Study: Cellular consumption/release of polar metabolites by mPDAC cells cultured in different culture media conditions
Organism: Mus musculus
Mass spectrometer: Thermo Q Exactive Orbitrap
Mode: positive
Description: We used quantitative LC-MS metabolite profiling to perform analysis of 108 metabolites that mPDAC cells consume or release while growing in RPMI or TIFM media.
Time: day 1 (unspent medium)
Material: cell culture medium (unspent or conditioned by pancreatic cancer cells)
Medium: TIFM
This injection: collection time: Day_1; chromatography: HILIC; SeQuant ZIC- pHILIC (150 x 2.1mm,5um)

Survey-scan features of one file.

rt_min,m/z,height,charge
10.39,424.004,5.7e5,-
10.39,159.579,5.4e5,-
10.39,115.964,5.0e5,-
10.39,94.785,4.6e5,-
10.39,294.447,4.5e5,-
10.39,98.805,4.5e5,-
10.39,184.731,4.4e5,-
10.39,384.586,3.9e5,-
10.39,91.725,3.7e5,-
10.39,109.809,3.6e5,-
10.39,173.116,3.5e5,-
10.39,162.562,3.5e5,-
10.39,237.908,3.5e5,-
10.39,312.404,3.3e5,-
10.39,329.150,3.3e5,-
10.39,82.647,3.2e5,-
10.39,86.420,3.1e5,-
10.39,125.920,3.0e5,-
10.39,320.606,2.9e5,-
10.39,150.226,2.8e5,-
10.39,130.864,2.7e5,-
10.39,74.209,2.5e5,-
10.39,102.889,2.5e5,-
10.39,109.254,2.4e5,-
10.41,86.097,7.9e5,-
10.41,865.318,5.8e5,-
10.41,148.045,4.6e5,-
10.41,469.808,4.2e5,-
10.41,261.031,4.2e5,-
10.41,71.073,4.1e5,-
10.41,138.028,4.1e5,-
10.41,341.049,4.0e5,-
10.41,753.793,3.9e5,-
10.41,586.858,3.8e5,-
10.41,188.445,3.8e5,-
10.41,221.040,3.7e5,-
10.41,301.949,3.6e5,-
10.41,264.964,3.5e5,-
10.41,188.470,3.5e5,-
10.41,104.427,3.5e5,-
10.41,80.974,3.5e5,-
10.41,165.625,3.2e5,-
10.41,88.787,2.9e5,-
10.41,88.810,2.8e5,-
10.41,437.022,2.7e5,-
10.41,87.603,2.4e5,-
10.41,140.854,2.2e5,-
10.41,115.941,2.1e5,-
10.41,85.187,2.0e5,-
10.41,126.608,2.0e5,-
10.43,159.518,1.0e6,-
10.43,106.069,9.6e5,-
10.43,88.058,8.2e5,-
10.43,149.058,7.9e5,-
10.43,638.069,7.6e5,-
10.43,523.459,5.9e5,-
10.43,662.504,5.8e5,-
10.43,350.418,5.1e5,-
10.43,168.776,4.8e5,-
10.43,211.765,4.6e5,-
10.43,358.126,4.4e5,-
10.43,192.272,4.2e5,-
10.43,115.972,3.9e5,-
10.43,364.167,3.8e5,-
10.43,89.217,3.6e5,-
10.43,85.199,3.6e5,-
10.43,115.982,3.6e5,-
10.43,146.714,3.5e5,-
10.43,256.780,3.5e5,-
10.43,93.018,3.5e5,-
10.43,108.151,3.4e5,-
10.43,167.027,3.4e5,-
10.43,79.029,3.2e5,-
10.43,166.108,3.1e5,-
10.43,121.901,3.1e5,-
10.43,81.562,3.0e5,-
10.43,138.024,3.0e5,-
10.43,197.555,3.0e5,-
10.43,90.042,2.9e5,-
10.43,115.018,2.7e5,-
10.43,81.207,2.7e5,-
10.43,98.812,2.5e5,-
10.43,74.852,2.5e5,-
10.43,79.115,2.3e5,-
10.43,72.400,2.2e5,-
10.45,365.190,9.1e5,-
10.45,638.091,7.7e5,-
10.45,553.864,6.9e5,-
10.45,340.029,5.3e5,-
10.45,98.820,5.0e5,-
10.45,159.461,4.5e5,-
10.45,125.071,3.6e5,-
10.45,245.196,3.5e5,-
10.45,411.563,3.5e5,-
10.45,97.533,3.4e5,-
10.45,72.699,3.1e5,-
10.45,92.482,3.0e5,-
10.45,96.145,2.7e5,-
10.45,77.766,2.3e5,-
10.47,113.071,9.1e5,-
10.47,359.149,8.0e5,-
10.47,349.130,6.5e5,-
10.47,183.121,4.0e5,-
10.47,144.157,3.6e5,-
10.47,92.482,3.4e5,-
10.49,153.071,1.0e6,-
10.49,351.199,7.3e5,-
10.49,207.125,5.6e5,-
10.49,154.075,5.5e5,-
10.49,357.219,5.4e5,-
10.49,133.098,4.5e5,-
10.49,184.101,4.5e5,-
10.49,387.192,4.0e5,-
10.49,131.034,3.2e5,-
10.49,235.022,2.8e5,-
10.51,204.105,7.6e5,-
10.51,184.092,5.8e5,-
10.51,70.065,4.8e5,-
10.51,184.128,3.4e5,-
10.51,164.094,3.2e5,-
10.53,120.102,4.8e5,-
10.53,158.155,2.2e5,-
10.53,74.214,2.1e5,-
10.53,98.002,1.5e5,-
10.55,176.113,7.9e5,-
10.55,176.115,2.9e5,-
10.55,204.087,2.1e5,-
10.55,90.092,2.1e5,-
10.57,296.157,3.8e5,-
10.57,206.124,3.5e5,-
10.57,238.181,1.7e5,-
10.57,271.376,1.5e5,-
10.57,224.279,1.4e5,-
10.59,128.071,4.4e5,-
10.59,134.081,3.1e5,-
10.59,169.986,2.1e5,-
10.59,108.084,1.9e5,-
10.59,132.102,1.9e5,-
10.59,154.045,1.7e5,-
10.61,144.066,9.9e5,-
10.61,296.213,4.1e5,-
10.61,438.071,3.2e5,-
10.61,95.061,2.6e5,-
10.61,242.136,2.4e5,-
10.61,335.037,2.1e5,-
10.61,337.042,2.1e5,-
10.61,185.092,2.0e5,-
10.61,163.108,1.2e5,-
10.63,182.023,6.3e5,-
10.63,91.050,4.8e5,-
10.63,88.040,4.5e5,-
10.63,150.086,4.2e5,-
10.63,120.048,4.1e5,-
10.63,175.072,3.9e5,-
10.63,116.035,3.2e5,-
10.63,140.063,2.6e5,-
10.63,167.093,2.0e5,-
10.63,290.270,1.9e5,-
10.63,139.056,1.5e5,-
10.63,313.176,1.5e5,-
10.63,150.113,1.2e5,-
10.63,78.100,7.7e4,-
10.65,137.055,7.7e5,-
10.65,122.072,2.5e5,-
10.65,400.245,2.1e5,-
10.65,76.031,2.0e5,-
10.65,161.075,1.8e5,-
10.65,149.081,9.4e4,-
10.67,281.138,1.0e6,-
10.67,178.009,4.4e5,-
10.67,179.085,3.6e5,-
10.67,162.613,2.8e5,-
10.67,129.076,1.8e5,-
10.67,341.054,1.8e5,-
10.67,346.102,1.6e5,-
10.69,103.062,2.1e5,-
10.69,75.486,1.2e5,-
10.72,301.949,1.5e5,-
10.74,104.094,9.6e5,-
10.74,300.188,8.6e5,-
10.74,341.004,1.6e5,-
10.74,128.709,1.5e5,-
10.74,329.141,1.3e5,-
10.74,74.227,1.2e5,-
10.76,104.101,9.4e5,-
10.76,865.307,2.8e5,-
10.76,445.062,2.4e5,-
10.76,86.097,1.8e5,-
10.76,312.403,1.8e5,-
10.76,173.116,1.7e5,-
10.76,188.446,1.6e5,-
10.76,88.790,1.2e5,-
10.76,90.042,1.1e5,-
10.76,260.934,1.1e5,-
10.76,72.699,1.1e5,-
10.76,85.206,9.5e4,-
10.78,148.114,3.7e5,-
10.78,115.070,3.6e5,-
10.78,192.033,2.8e5,-
10.78,283.153,2.7e5,-
